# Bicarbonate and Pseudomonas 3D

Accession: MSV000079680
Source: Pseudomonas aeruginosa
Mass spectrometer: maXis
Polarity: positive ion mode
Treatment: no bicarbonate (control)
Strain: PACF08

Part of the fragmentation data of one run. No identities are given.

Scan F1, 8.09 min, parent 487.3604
**Strong (>40%)** 487.360
**Medium (10-40%)** 96.080 213.071 333.134 349.232 355.212 360.994 473.754
**Weak (<10%)** 144.116 189.168 191.106 221.155 235.172 245.059 251.186 258.283 276.089 301.147 305.234 319.213 325.218 350.310 351.215 355.175 378.154 412.249 416.213 443.329

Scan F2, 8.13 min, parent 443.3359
**Strong (>40%)** 443.332
**Medium (10-40%)** 86.096 113.062 121.098 124.089 125.003 133.104 144.995 145.100 166.100 179.078 184.066 203.020 215.956 227.226 270.104 273.019 321.212 335.165 370.696 389.302 395.259
**Weak (<10%)** 142.903 151.146 273.072 294.073 401.264 409.082

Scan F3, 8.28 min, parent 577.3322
**Strong (>40%)** 379.171
**Medium (10-40%)** 99.041 104.993 129.054 136.089 161.059 184.082 189.114 219.040 233.106 281.139 292.231 301.134 304.110 305.236 307.179 321.238 325.210 331.119 345.295 347.252 353.297 380.172 381.185 407.200 431.274 490.316 577.328

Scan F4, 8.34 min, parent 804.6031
**Strong (>40%)** 184.074
**Medium (10-40%)** 89.060 114.136 177.113 241.251 265.161 270.124 285.276 788.584 804.604
**Weak (<10%)** 124.999 129.051 133.090 175.097 185.077 186.082 197.236 223.160 264.275 286.288 327.199 331.662 426.861 455.316 483.176 512.741 580.993 621.590

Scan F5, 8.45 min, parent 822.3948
**Strong (>40%)** 822.396
**Medium (10-40%)** 184.073 820.396
**Weak (<10%)** 121.103 148.940 186.075 204.089 270.202 290.084 321.244 344.309 350.266 366.145 378.263 387.281 393.900 415.155 416.071 436.350 507.233 520.100 634.590 635.590 721.508 764.614 769.479 773.372 803.533

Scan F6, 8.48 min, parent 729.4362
**Strong (>40%)** 184.074
**Medium (10-40%)** 315.113 343.226 437.327 729.439
**Weak (<10%)** 89.059 93.912 200.171 223.149 228.204 251.148 263.236 319.180 355.295 356.784 359.259 375.289 377.266 378.338 385.246 386.229 387.320 391.289 409.272 421.302 449.094 583.387 591.547

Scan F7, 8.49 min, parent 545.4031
**Strong (>40%)** 545.405
**Medium (10-40%)** 111.068 135.123 184.077 184.982 193.013 211.187 233.110 240.962 246.052 255.120 263.768 264.261 267.133 283.269 287.147 290.084 291.226 294.151 302.155 326.298 327.221 328.200 335.263 343.208 358.096 494.767 499.278

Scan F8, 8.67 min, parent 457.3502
**Strong (>40%)** 457.352
**Medium (10-40%)** 184.072 454.498
**Weak (<10%)** 77.045 91.053 98.104 122.107 124.109 138.055 140.113 155.150 162.082 178.093 193.159 198.225 211.169 216.135 233.210 247.073 281.149 294.158 337.224 355.265 360.330 361.311 369.912 393.187 409.336

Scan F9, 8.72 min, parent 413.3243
**Strong (>40%)** 413.325
**Medium (10-40%)** 91.055 103.037 132.086 141.065 184.078 242.281 250.182 257.156 263.261 266.282 315.269 347.315 382.340 410.480
**Weak (<10%)** 93.071 125.074 135.084 147.114 175.122 196.101 219.099 259.200 267.286 276.109 300.109 344.269 411.297

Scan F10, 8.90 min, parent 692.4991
**Strong (>40%)** 692.500
**Medium (10-40%)** 129.056 153.127 184.074 222.152 290.945 311.132 321.204 323.220 324.179 325.121 337.173 339.252 349.279 351.252 374.203 380.163 383.060 383.214 390.303 393.285 403.246 419.020 424.335 427.177 429.893 551.503 598.311

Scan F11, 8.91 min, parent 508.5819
**Strong (>40%)** 508.579
**Medium (10-40%)** 121.103 124.087 133.084 164.926 165.113 176.107 209.155 219.134 242.201 254.257 254.288 263.110 282.327 286.312 303.223 321.176 327.059 369.299 373.261 427.333 443.308 462.324 463.205 463.273 465.325 493.543 506.314

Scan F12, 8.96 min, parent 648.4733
**Strong (>40%)** 648.472
**Medium (10-40%)** 77.037 101.075 117.090 120.077 182.962 223.208 227.202 235.138 238.141 282.156 283.145 291.224 307.189 333.279 334.285 335.176 339.245 339.282 350.230 367.275 377.300 385.191 401.316 525.289 626.525 643.561 646.516

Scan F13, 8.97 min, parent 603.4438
**Strong (>40%)** 603.444
**Medium (10-40%)** 124.122 133.085 158.949 189.127 209.198 224.016 253.070 279.152 293.211 319.259 328.225 333.210 349.229 351.241 371.171 375.292 386.858 397.383
**Weak (<10%)** 177.013 177.119 197.943 305.248 323.149 363.241 364.173 400.962 519.361

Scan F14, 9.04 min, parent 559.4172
**Strong (>40%)** 559.420
**Medium (10-40%)** 90.975 120.969 125.070 145.103 153.124 158.016 163.096 171.146 181.157 204.069 224.073 247.020 260.174 268.991 282.053 299.012 301.057 307.231 336.257 363.222 397.371 426.249 428.377 465.248 477.309 519.963 544.319

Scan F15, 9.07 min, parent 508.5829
**Strong (>40%)** 508.583
**Medium (10-40%)** 83.088 177.121 210.116 254.290 258.275 270.308 282.313 283.185 294.317 465.319 475.118 492.550 493.413
**Weak (<10%)** 133.093 137.041 199.189 223.163 229.154 240.179 241.123 248.143 255.292 256.306 282.350 297.248 373.238 505.396

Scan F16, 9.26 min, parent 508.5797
**Strong (>40%)** 508.580
**Medium (10-40%)** 95.086 124.100 126.949 132.104 175.148 178.877 180.075 249.067 254.285 256.263 260.160 265.142 271.098 282.318 284.295 310.102 351.003 381.330 383.122 419.236 421.163 427.185 457.367 459.354 482.486 492.539
**Weak (<10%)** 182.906

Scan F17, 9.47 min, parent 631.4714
**Strong (>40%)** 631.478
**Medium (10-40%)** 154.097 156.995 260.165 261.131 302.165 308.312 377.262 388.350 389.306 404.311 472.250 589.229
**Weak (<10%)** 117.090 232.106 277.173 281.132 288.197 291.189 302.850 307.223 336.199 350.307 364.317 372.279 407.239 506.410 590.542

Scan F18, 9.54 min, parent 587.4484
**Strong (>40%)** 587.454
**Medium (10-40%)** 111.056 165.118 175.098 179.090 183.210 184.081 221.116 252.003 252.236 260.165 299.081 299.142 302.238 319.195 319.266 347.292 350.173 351.208 403.329 427.189 459.290 481.404 488.350 541.420 544.357 573.071 585.423

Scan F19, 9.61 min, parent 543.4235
**Strong (>40%)** 543.427
**Medium (10-40%)** 139.110 183.204 193.123 217.161 226.062 226.840 245.052 245.161 253.225 259.152 260.123 260.168 291.097 301.140 311.289 315.163 327.314 350.296 355.283 360.292 361.156 399.371 427.292 431.741 499.442 540.361 541.391

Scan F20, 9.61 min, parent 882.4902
**Strong (>40%)** 471.105 473.103 474.104
**Medium (10-40%)** 116.055 305.979 472.105 475.095 882.489
**Weak (<10%)** 173.115 283.998 286.039 313.267 397.173 420.335 470.066 471.205 473.360 474.984 475.278 476.125 494.568 522.941 536.505 549.486 629.264 677.257 712.485 722.603

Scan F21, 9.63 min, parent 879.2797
**Strong (>40%)** 305.978 471.107 473.099
**Medium (10-40%)** 283.997 289.178 346.312 369.958 471.164 472.106 474.101 577.516 689.656 876.441 877.443
**Weak (<10%)** 89.061 249.133 283.022 286.009 307.977 310.189 329.097 417.699 432.295 472.324 549.489 562.278 604.528 757.583

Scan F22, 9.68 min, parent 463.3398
**Strong (>40%)** 124.089 186.091 415.354
**Medium (10-40%)** 81.071 83.061 107.085 109.065 123.121 127.072 149.095 152.078 168.179 185.011 214.242 217.111 229.154 241.116 279.162 289.025 298.273 369.289 372.324 373.345 406.008 415.301 417.296 419.268 461.328

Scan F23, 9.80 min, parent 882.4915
**Strong (>40%)** 303.990 305.980 494.572 603.530 880.477 882.487
**Medium (10-40%)** 86.099 162.100 197.160 260.161 276.119 307.102 323.020 390.051 401.161 402.173 421.241 471.097 475.422 541.407 543.467 549.481 586.246 606.586 626.505 712.478 782.588 863.593

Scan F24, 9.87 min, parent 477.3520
**Strong (>40%)** 116.050 121.015 123.118 125.081 138.102 151.114 161.130 170.136 195.139 210.096 212.022 227.889 229.196 256.267 289.195 289.222 319.035 320.048 332.296 377.351 383.298 411.224 418.386 432.816 446.230 458.384 475.338 475.387

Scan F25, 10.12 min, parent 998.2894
**Strong (>40%)** 355.070 356.069 371.102 372.100 429.087 445.118
**Medium (10-40%)** 225.043 239.101 281.055 295.104 297.081 298.083 299.061 357.067 358.066 359.029 373.099 375.073 416.038 430.090 431.090 446.122 503.107 504.114 505.105 519.138
**Weak (<10%)** 361.028 447.119

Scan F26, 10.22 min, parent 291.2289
**Strong (>40%)** 189.075 289.200
**Medium (10-40%)** 83.059 91.053 93.065 113.064 125.094 134.056 139.087 146.057 147.065 150.111 171.099 174.053 175.064 176.067 177.074 188.065 188.085 188.104 190.074 191.147 202.997 203.057 203.161 231.138 239.124 288.193

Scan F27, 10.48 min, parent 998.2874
**Strong (>40%)** 355.069 371.102 429.090
**Medium (10-40%)** 223.060 281.050 297.081 299.063 356.068 357.069 359.026 372.100 373.097 430.088 445.120 446.122 447.123 503.106
**Weak (<10%)** 147.073 221.082 223.088 295.107 300.067 301.064 360.050 374.088 431.087 448.125 504.106

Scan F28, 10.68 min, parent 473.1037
**Strong (>40%)** 116.056 172.115 471.106 471.381 473.106
**Medium (10-40%)** 95.087 120.083 124.090 128.143 142.128 149.039 149.083 167.152 171.105 174.106 183.210 208.138 208.176 286.031 287.035 383.056 400.349 413.177 431.238 432.390 452.170 470.364 471.342

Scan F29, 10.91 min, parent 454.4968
**Strong (>40%)** 454.498
**Medium (10-40%)** 123.128 139.110 156.117 202.215 226.254 230.247 254.282 255.302 439.324
**Weak (<10%)** 85.102 101.071 105.073 111.042 151.106 167.144 175.150 179.145 227.252 261.166 269.252 282.006 286.318 304.099 320.332 327.224 412.947 437.494

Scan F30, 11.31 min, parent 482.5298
**Strong (>40%)** 482.529
**Medium (10-40%)** 226.255 254.284 464.516 480.549
**Weak (<10%)** 81.071 90.977 100.120 116.057 149.141 151.150 191.172 207.204 213.114 219.217 229.265 256.296 257.156 258.278 260.177 283.318 395.302 425.375 447.431 461.427 462.473 465.527 480.285

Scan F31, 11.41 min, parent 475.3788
**Strong (>40%)** 111.117 121.103 172.116 231.144 278.203 422.866 472.323 473.349 473.496 475.379
**Medium (10-40%)** 116.057 123.093 124.086 139.153 173.118 205.127 273.147 288.043 307.217 327.113 373.280 427.407 431.314 437.291 466.561 467.529 471.100 473.120

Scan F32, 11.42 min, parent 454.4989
**Strong (>40%)** 454.496
**Medium (10-40%)** 95.087 109.069 123.044 129.065 133.100 145.103 148.983 163.114 171.094 184.074 203.071 212.228 217.047 226.217 226.254 254.283 255.286 258.282 264.259 276.945 296.289 342.063 397.102 437.487 448.732 452.412 452.493

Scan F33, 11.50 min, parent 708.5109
**Strong (>40%)** 551.329 564.508 607.388 663.453 664.457
**Medium (10-40%)** 95.091 96.094 111.119 164.010 166.090 184.070 211.203 256.112 291.230 350.262 495.270 496.278 549.153 551.391 551.695 552.334 553.331 563.505 565.504 570.737 608.395 608.516 665.467

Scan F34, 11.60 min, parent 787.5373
**Strong (>40%)** 124.087 184.073
**Medium (10-40%)** 81.969 85.022 123.091 125.001 125.084 139.054 146.980 151.097 164.992 185.079 266.224 288.181 309.279 323.052 343.226 393.285 478.347 495.265 501.821 551.304 605.564 607.399 663.463 663.566 707.639 783.583

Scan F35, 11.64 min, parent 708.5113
**Strong (>40%)** 495.265 551.330 607.392 608.392 663.454 664.457
**Medium (10-40%)** 496.271 552.328 563.500 564.505 609.399
**Weak (<10%)** 78.959 165.090 247.212 260.165 404.352 412.087 435.031 469.158 496.351 497.276 548.455 553.348 573.510 665.452 667.423 686.465 708.512

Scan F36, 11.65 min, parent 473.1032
**Strong (>40%)** 172.116 473.103
**Medium (10-40%)** 101.071 115.085 116.056 151.146 163.147 173.114 183.113 193.170 212.126 265.168 277.150 284.901 286.034 309.252 415.054 429.370 435.301 458.405 470.376 470.436 471.106 471.342 471.422
**Weak (<10%)** 339.143 380.780 430.363

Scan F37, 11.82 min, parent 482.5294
**Strong (>40%)** 482.531
**Medium (10-40%)** 101.073 117.032 149.063 195.995 240.267 254.285 258.280 286.312 415.293 464.514 465.521 480.549
**Weak (<10%)** 109.098 116.048 142.951 142.979 172.120 201.132 226.254 251.202 255.293 256.299 259.288 282.313 283.316 288.164 349.225

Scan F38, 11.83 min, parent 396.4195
**Strong (>40%)** 396.420
**Medium (10-40%)** 109.100 146.096 195.175 205.195 214.216 219.102 226.098 253.124 280.229 284.303 284.897 294.219 296.297 315.167 355.175 363.320 394.352
**Weak (<10%)** 164.067 228.225 300.268 322.145 335.303 339.103 354.359 379.328 380.318 382.402

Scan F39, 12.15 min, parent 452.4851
**Strong (>40%)** 228.232 452.486
**Medium (10-40%)** 102.092 106.064 121.103 133.098 134.106 144.113 157.105 165.108 171.100 200.198 206.908 207.022 217.089 226.215 226.250 241.274 256.260 267.254 293.038 334.918 369.256 389.369 437.437 438.376 450.310 450.341

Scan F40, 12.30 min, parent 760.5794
**Strong (>40%)** 184.075
**Medium (10-40%)** 111.119 133.082 185.088 223.241 308.155 385.066 401.297 429.082 504.288 574.462 760.585
**Weak (<10%)** 86.094 162.908 260.159 330.180 349.196 357.276 425.044 459.427 487.073 503.418 527.137 604.532 644.500 662.268 757.564 758.426

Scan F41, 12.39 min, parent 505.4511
**Strong (>40%)** 91.051 97.102 109.105 121.964 124.096 131.090 141.103 146.967 175.111 223.155 233.165 265.213 270.327 271.233 319.202 345.362 353.253 359.331 417.293 459.387 460.386 461.445 479.239 487.477 502.517 503.389 503.529 505.458

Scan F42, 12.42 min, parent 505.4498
**Strong (>40%)** 85.097 93.071 111.044 124.083 125.095 135.121 138.102 143.091 200.082 215.084 222.923 237.188 242.279 249.224 256.304 270.311 272.160 315.194 319.259 375.169 387.364 388.397 407.364 419.155 458.350 467.391 502.513 503.400

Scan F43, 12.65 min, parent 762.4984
**Strong (>40%)** 184.074 762.500
**Medium (10-40%)** 185.994 191.029 301.285 416.043 441.235 506.289 760.592
**Weak (<10%)** 125.001 135.980 185.081 196.862 224.011 265.249 285.126 313.278 327.235 333.242 352.315 402.113 491.368 561.195 623.489 663.618 699.505 718.522 759.504

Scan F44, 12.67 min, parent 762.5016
**Strong (>40%)** 184.074
**Medium (10-40%)** 87.104 109.100 185.077 241.045 313.207 327.241 373.192 415.243 710.440 760.574 760.620 762.501
**Weak (<10%)** 98.986 167.983 173.099 186.083 301.198 302.054 373.226 416.237 433.337 445.277 531.389 534.385 616.505 623.508 721.481

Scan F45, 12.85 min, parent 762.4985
**Strong (>40%)** 184.073 762.500
**Medium (10-40%)** 158.076 185.077 437.210 454.120 760.479 760.581
**Weak (<10%)** 45.012 130.097 167.980 170.094 198.026 286.177 326.121 379.221 399.256 415.215 423.168 425.215 441.255 455.167 481.260 491.368 547.319 617.551 704.286 759.586

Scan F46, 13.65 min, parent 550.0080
**Strong (>40%)** 115.960
**Medium (10-40%)** 74.933 117.962 119.961 133.971 144.990 232.930 235.111 250.937 343.738 403.329 414.799 414.872 423.773 425.777 437.285 451.502 451.975 457.311 459.396 477.382 484.894 487.162 499.517 510.987 516.727 519.012 527.985

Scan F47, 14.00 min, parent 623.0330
**Strong (>40%)** 623.030
**Medium (10-40%)** 87.991 112.049 215.921 331.868 333.968 339.190 344.881 351.975 372.443 422.939 438.828 446.721 451.325 455.918 455.986 458.017 458.736 469.803 478.764 494.678 494.736 499.260 519.206 531.402 540.008 541.032 542.049
